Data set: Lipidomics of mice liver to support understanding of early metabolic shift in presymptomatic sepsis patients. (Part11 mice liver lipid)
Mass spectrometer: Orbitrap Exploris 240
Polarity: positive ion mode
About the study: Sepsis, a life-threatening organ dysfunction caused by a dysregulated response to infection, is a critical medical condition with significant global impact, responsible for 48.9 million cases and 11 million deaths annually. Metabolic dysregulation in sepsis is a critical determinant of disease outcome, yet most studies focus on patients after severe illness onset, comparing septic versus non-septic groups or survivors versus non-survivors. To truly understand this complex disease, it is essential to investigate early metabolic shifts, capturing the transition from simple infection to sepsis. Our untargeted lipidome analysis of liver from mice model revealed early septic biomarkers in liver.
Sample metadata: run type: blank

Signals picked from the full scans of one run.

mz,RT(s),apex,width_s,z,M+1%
469.393,785,7.3e4,7,-,-
521.327,786,1.2e5,11,-,-
965.714,786,7.6e4,5,-,-
565.855,786,7.0e4,5,-,-
666.001,786,6.3e4,6,-,-
304.300,786,2.3e5,14,-,-
936.569,786,9.5e4,11,-,-
953.377,786,7.8e4,4,-,-
439.382,786,6.7e4,9,-,-
380.337,786,6.6e4,9,-,-
528.411,787,1.9e5,11,-,-
760.463,787,1.5e5,16,1,49
894.998,787,1.3e5,5,-,-
499.314,787,1.2e5,5,-,-
377.326,787,1.0e5,5,-,-
933.695,787,9.9e4,5,-,-
663.167,787,8.0e4,7,-,-
636.480,787,9.8e4,7,-,-
440.358,788,2.1e5,13,-,-
665.499,788,1.2e5,5,-,-
898.166,788,1.2e5,5,-,-
774.251,789,2.1e5,4,-,-
752.803,789,2.0e5,3,-,-
426.343,789,1.7e5,11,-,-
779.568,789,1.6e5,6,-,-
817.942,789,1.5e5,5,-,-
717.705,789,1.0e5,3,-,-
750.803,789,2.8e5,5,-,-
484.384,789,2.2e5,14,-,-
789.332,789,1.8e5,3,-,-
789.245,789,1.8e5,6,-,-
849.052,789,1.5e5,5,-,-
844.619,790,2.7e5,4,-,-
809.217,790,2.7e5,4,-,-
1024.256,790,1.4e5,5,-,-
759.233,791,3.1e5,6,-,-
684.203,791,2.7e5,5,-,-
687.506,791,2.1e5,5,-,-
875.984,791,1.9e5,4,-,-
228.105,791,1.9e5,603,-,-
791.911,791,1.8e5,6,-,-
886.792,791,3.1e5,4,-,-
926.685,791,2.9e5,7,-,-
755.055,791,2.8e5,5,2,112
914.676,791,2.8e5,6,-,-
882.645,791,2.7e5,4,-,-
711.524,791,2.7e5,3,-,-
1113.334,791,2.7e5,3,1,105
869.250,791,2.7e5,3,-,-
868.642,791,2.7e5,5,2,114
762.724,791,2.5e5,4,-,-
682.179,791,2.5e5,6,-,-
727.036,791,2.3e5,6,-,-
584.473,791,2.2e5,10,-,-
572.437,791,1.9e5,12,-,-
662.497,791,1.9e5,7,-,-
956.208,791,1.7e5,5,-,-
880.650,792,3.1e5,3,-,-
777.823,792,3.1e5,6,-,-
424.363,792,2.9e5,8,-,-
752.680,792,2.9e5,5,-,-
767.230,792,2.7e5,5,-,-
775.067,792,2.5e5,6,-,-
704.518,793,3.0e5,8,-,-
881.057,793,2.9e5,5,-,-
784.075,793,2.9e5,5,-,-
731.107,793,2.8e5,6,-,-
833.107,793,2.7e5,6,-,-
803.713,793,2.7e5,4,-,-
706.525,793,2.6e5,5,-,-
776.443,793,2.5e5,8,-,-
736.041,793,2.5e5,8,-,-
897.665,793,2.5e5,6,-,-
798.922,793,2.5e5,8,-,-
1038.767,793,2.3e5,6,-,-
468.390,793,3.0e5,14,-,-
806.090,793,2.9e5,5,-,-
786.742,793,2.7e5,6,-,-
719.196,793,2.6e5,4,-,-
739.886,793,2.5e5,8,-,-
798.337,793,2.4e5,4,-,-
818.272,793,2.4e5,6,3,166
810.927,793,2.3e5,6,-,-
813.096,793,2.2e5,6,-,-
1111.074,794,3.0e5,8,2,114
496.421,794,2.9e5,21,-,-
878.647,794,2.6e5,12,-,-
1024.756,794,2.6e5,5,-,-
1096.562,795,3.0e5,5,2,110
922.683,795,2.6e5,12,-,-
802.088,795,2.5e5,7,-,-
775.949,795,2.9e5,7,-,-
953.039,795,2.6e5,8,-,-
756.734,795,2.5e5,3,-,-
792.706,796,3.2e5,8,-,-
852.750,796,3.1e5,7,-,-
818.224,796,2.8e5,9,-,-
854.500,797,3.0e5,5,-,-
765.187,797,3.1e5,9,-,-
933.693,797,3.0e5,3,-,-
734.049,797,2.5e5,3,-,-
850.871,798,2.8e5,6,-,-
452.394,799,3.2e5,18,-,-
736.989,799,2.9e5,4,-,-
980.724,799,2.6e5,7,-,-
927.293,799,2.2e5,6,-,-
836.485,799,3.1e5,5,-,-
810.097,799,2.4e5,9,-,-
802.967,800,3.0e5,3,-,-
1183.623,800,3.0e5,5,2,109
744.886,800,2.9e5,5,-,-
950.505,800,2.7e5,7,-,-
790.084,801,3.0e5,4,-,-
785.250,801,2.8e5,5,-,-
819.380,801,2.8e5,5,-,-
986.137,801,2.5e5,5,-,-
749.665,801,2.5e5,5,-,-
822.719,802,3.1e5,3,-,-
610.625,802,3.1e5,8,-,-
1227.157,802,2.8e5,3,2,135
795.031,802,2.8e5,5,-,-
785.357,802,2.8e5,5,-,-
964.708,802,2.6e5,7,-,-
822.495,802,2.5e5,5,-,-
1082.552,802,2.3e5,4,-,-
833.731,802,2.1e5,6,-,-
1126.086,802,2.1e5,5,-,-
985.333,803,3.0e5,5,-,-
587.549,803,3.0e5,6,-,-
817.487,803,2.9e5,5,-,-
852.003,803,2.8e5,4,-,-
1212.642,803,2.8e5,4,2,115
824.446,803,2.4e5,5,-,-
1140.097,803,1.9e5,5,2,147
997.543,803,3.1e5,7,-,-
1242.420,803,2.6e5,3,-,-
938.898,803,2.3e5,3,-,-
807.929,803,2.2e5,4,-,-
833.790,803,2.2e5,5,-,-
725.831,803,2.2e5,7,-,-
1008.547,803,2.1e5,7,-,-
725.543,803,2.1e5,7,-,-
1256.180,803,1.9e5,5,2,146
800.592,804,2.9e5,5,-,-
819.273,804,2.8e5,4,-,-
1270.941,804,2.6e5,4,2,106
773.906,804,2.6e5,3,-,-
734.123,804,2.5e5,5,-,-
769.014,804,2.4e5,4,-,-
853.302,804,2.2e5,5,3,113
1270.688,804,2.0e5,6,2,107
814.270,804,1.9e5,5,-,-
1241.665,804,1.5e5,6,2,179
1256.428,804,2.8e5,8,2,80
833.617,804,2.6e5,5,3,175
1020.959,804,2.4e5,3,-,-
853.136,804,2.1e5,7,3,139
733.980,804,2.0e5,5,-,-
835.499,804,2.0e5,3,-,-
820.604,804,2.0e5,6,-,-
1020.156,804,1.9e5,5,1,82
1111.323,804,1.7e5,3,-,-
962.113,804,1.5e5,5,-,-
1043.574,805,2.9e5,5,-,-
863.139,805,2.9e5,9,-,-
750.706,805,1.9e5,3,-,-
864.524,805,1.6e5,8,-,-
553.408,805,1.4e5,10,-,-
394.353,805,1.4e5,110,-,-
872.650,806,2.9e5,6,3,102
1066.992,806,2.7e5,5,-,-
863.310,806,2.5e5,5,-,-
1299.961,806,2.4e5,5,-,-
350.892,806,2.3e5,55,-,-
1314.468,806,1.7e5,5,2,98
1067.192,806,2.8e5,5,-,-
882.158,806,2.5e5,3,3,130
750.420,806,2.3e5,5,-,-
1314.719,806,2.2e5,5,-,-
1285.450,806,2.0e5,5,-,-
734.266,806,1.9e5,5,-,-
1300.211,806,1.8e5,6,2,110
775.725,806,1.7e5,5,-,-
757.562,806,1.6e5,7,-,-
991.732,806,1.5e5,5,-,-
1300.461,806,1.4e5,5,-,-
418.880,806,1.4e5,98,-,-
767.432,807,3.1e5,5,-,-
882.323,807,2.9e5,5,-,-
767.289,807,2.6e5,4,-,-
1078.800,807,2.4e5,6,-,-
767.146,807,2.4e5,5,-,-
901.672,807,2.2e5,7,-,-
1043.374,807,2.1e5,5,-,-
1055.784,807,2.0e5,5,-,-
1079.001,807,1.7e5,5,-,-
1009.351,807,1.6e5,5,-,-
891.659,807,1.2e5,4,3,177
369.428,807,8.9e4,9,-,-
1090.208,808,3.0e5,5,-,-
911.345,808,2.7e5,3,3,89
1090.409,808,2.4e5,5,-,-
1078.400,808,2.3e5,4,-,-
1067.392,808,2.3e5,5,-,-
775.438,808,2.1e5,5,-,-
921.018,808,2.1e5,3,3,111
1054.984,808,2.1e5,5,-,-
1090.611,808,1.8e5,5,-,-
758.998,808,1.6e5,7,-,-
1329.231,808,1.6e5,5,-,-
920.852,808,1.4e5,5,2,172
1066.590,808,1.4e5,6,-,-
1078.200,808,1.3e5,5,-,-
1329.482,808,1.3e5,4,-,-
1358.504,808,1.2e5,3,-,-
849.518,808,9.8e4,9,-,-
1090.009,808,2.8e5,5,-,-
792.166,808,2.1e5,5,-,-
784.016,808,1.9e5,5,-,-
1343.492,808,1.8e5,5,-,-
1102.216,808,1.6e5,3,-,-
1101.416,808,1.6e5,3,-,-
792.452,808,1.6e5,4,-,-
748.545,808,1.4e5,4,-,-
782.080,808,1.4e5,11,-,-
901.506,808,1.2e5,4,3,162
911.177,808,1.2e5,5,3,246
984.723,808,1.0e5,19,-,-
1101.816,809,2.9e5,5,-,-
1113.424,809,2.8e5,3,-,-
1125.035,809,2.6e5,4,-,-
1101.616,809,2.5e5,4,-,-
950.207,809,2.1e5,5,-,-
978.760,809,2.1e5,18,-,-
784.162,809,2.1e5,3,-,-
1343.743,809,2.0e5,4,-,-
1358.002,809,1.8e5,5,-,-
1102.017,809,1.8e5,6,-,-
931.027,809,1.8e5,5,-,-
1113.826,809,1.7e5,5,-,-
1125.434,809,1.6e5,5,-,-
800.457,809,1.5e5,3,-,-
783.873,809,1.5e5,7,-,-
809.035,809,1.5e5,4,-,-
1357.750,809,1.4e5,4,1,79
702.534,809,1.2e5,12,-,-
1387.025,809,1.1e5,4,-,-
805.492,809,1.1e5,16,-,-
305.912,809,9.8e4,46,-,-
809.176,809,9.2e4,3,-,-
758.222,809,8.6e4,3,-,-
623.804,809,8.0e4,6,-,-
714.587,809,7.4e4,20,-,-
984.236,810,2.9e5,4,1,88
817.184,810,2.5e5,5,-,-
930.691,810,2.5e5,5,2,73
1113.626,810,2.3e5,5,-,-
808.748,810,2.3e5,5,-,-
930.860,810,2.3e5,5,-,-
1078.600,810,2.3e5,5,-,-
940.534,810,2.1e5,3,-,-
1125.233,810,2.1e5,4,-,-
1113.023,810,1.9e5,4,1,53
1136.441,810,1.9e5,5,-,-
800.313,810,1.8e5,4,-,-
1372.763,810,1.7e5,4,-,-
808.892,810,1.4e5,3,-,-
1042.298,810,1.4e5,3,-,-
1040.301,810,1.3e5,3,-,-
1137.042,810,1.2e5,3,-,-
817.326,810,1.2e5,5,-,-
792.022,810,1.2e5,4,-,-
565.354,810,1.1e5,7,-,-
1137.247,810,1.1e5,7,-,-
1034.823,810,9.8e4,8,-,-
1124.832,810,3.0e5,5,-,-
792.306,810,2.6e5,4,-,-
1113.224,810,2.4e5,5,-,-
1148.048,810,2.3e5,4,-,-
979.228,810,1.8e5,5,-,-
1372.514,810,1.7e5,5,-,-
950.040,810,1.6e5,3,3,112
959.543,810,1.5e5,3,3,139
1416.045,810,1.3e5,3,-,-
1014.261,810,9.8e4,3,-,-
1090.810,810,9.6e4,4,-,-
964.780,811,2.5e5,31,1,61
1148.251,811,2.4e5,5,-,-
1171.466,811,2.4e5,2,-,-
1136.641,811,2.2e5,5,-,-
959.712,811,2.2e5,3,-,-
817.040,811,2.1e5,3,-,-
940.366,811,2.1e5,4,3,129
1159.859,811,1.9e5,5,-,-
1416.293,811,1.9e5,4,-,-
1148.451,811,1.9e5,3,-,-
969.386,811,1.4e5,3,3,190
969.219,811,1.2e5,3,3,132
1171.668,811,1.2e5,4,-,-
1072.302,811,1.1e5,17,-,-
682.179,811,1.0e5,3,-,-
703.413,811,7.8e4,7,-,-
749.549,811,6.6e4,5,-,-
590.551,812,2.9e5,13,1,46
1160.059,812,2.1e5,4,-,-
833.766,812,1.7e5,3,-,-
577.539,812,1.7e5,12,-,-
753.565,812,1.6e5,4,-,-
1206.292,812,1.6e5,3,-,-
746.559,812,1.6e5,8,-,-
1147.850,812,1.5e5,4,-,-
979.395,812,1.4e5,3,-,-
816.896,812,1.4e5,3,-,-
1171.867,812,1.2e5,3,-,-
226.159,812,8.7e4,122,-,-
820.499,812,7.0e4,4,-,-
909.553,812,6.8e4,7,-,-
924.269,812,2.5e5,4,1,66
1217.899,812,2.0e5,5,-,-
746.310,812,1.8e5,3,-,-
475.414,812,1.6e5,14,-,-
989.069,812,1.6e5,3,-,-
1183.077,812,1.6e5,3,-,-
738.930,812,1.4e5,4,-,-
858.497,812,1.3e5,3,-,-
760.569,812,1.3e5,4,-,-
1171.267,812,1.1e5,3,-,-
1159.656,812,1.1e5,4,-,-
989.235,812,1.0e5,5,-,-
970.738,812,9.9e4,5,-,-
721.506,812,9.3e4,7,-,-
1195.085,812,8.3e4,5,-,-
1194.683,813,1.8e5,3,-,-
979.061,813,1.8e5,5,2,72
553.459,813,1.6e5,10,-,-
760.820,813,1.4e5,5,-,-
875.082,813,1.3e5,4,-,-
1218.100,813,1.2e5,4,-,-
1018.256,813,1.2e5,4,-,-
998.406,813,1.1e5,3,2,81
842.202,813,1.0e5,3,-,-
531.477,813,9.4e4,10,-,-
779.248,813,9.2e4,6,-,-
492.405,813,8.2e4,18,-,-
1183.276,814,1.6e5,4,-,-
858.354,814,1.5e5,3,-,-
1017.923,814,1.4e5,3,-,-
1182.873,814,1.1e5,3,-,-
707.496,814,1.1e5,47,-,-
891.659,814,1.1e5,3,-,-
1229.509,814,1.1e5,4,-,-
486.867,814,1.0e5,74,-,-
760.695,814,9.9e4,3,-,-
334.915,814,8.5e4,13,-,-
340.864,814,7.8e4,37,-,-
1008.082,814,1.2e5,5,-,-
1037.267,814,1.1e5,3,-,-
743.548,814,9.8e4,3,-,-
728.535,814,9.7e4,6,-,-
875.653,814,9.2e4,6,-,-
469.328,814,8.5e4,5,-,-
983.258,815,1.6e5,3,-,-
447.345,815,1.6e5,26,-,-
768.202,815,1.2e5,3,-,-
1252.927,815,1.2e5,3,-,-
992.811,815,1.2e5,21,1,63
712.608,815,1.1e5,12,-,-
725.534,815,9.6e4,12,-,-
730.534,815,7.5e4,5,-,-
811.605,816,2.2e5,5,-,-
1056.786,816,1.3e5,3,-,-
513.322,816,1.0e5,45,-,-
1056.952,816,9.6e4,5,-,-
775.076,816,9.0e4,3,-,-
522.597,816,8.7e4,30,-,-
596.223,816,7.4e4,86,-,-
239.008,816,6.5e4,5,-,-
220.935,816,2.3e5,222,-,-
720.538,816,1.6e5,13,-,-
778.583,816,1.4e5,10,-,-
804.091,816,1.2e5,6,-,-
782.581,816,1.2e5,9,-,-
346.881,816,9.3e4,10,-,-
662.832,816,7.8e4,8,-,-
466.374,816,6.6e4,5,-,-
1187.354,817,2.6e5,3,-,-
1173.338,817,1.7e5,3,-,-
543.340,817,1.4e5,23,-,-
748.544,817,1.4e5,15,-,-
840.620,817,1.2e5,8,-,-
894.659,817,1.2e5,5,-,-
777.576,817,1.1e5,11,-,-
681.845,817,9.7e4,5,-,-
609.380,817,8.9e4,11,-,-
232.928,817,8.8e4,8,-,-
927.687,817,8.6e4,6,-,-
996.604,817,8.5e4,5,-,-
564.359,817,8.4e4,58,-,-
642.479,817,8.4e4,6,-,-
491.309,817,7.4e4,4,-,-
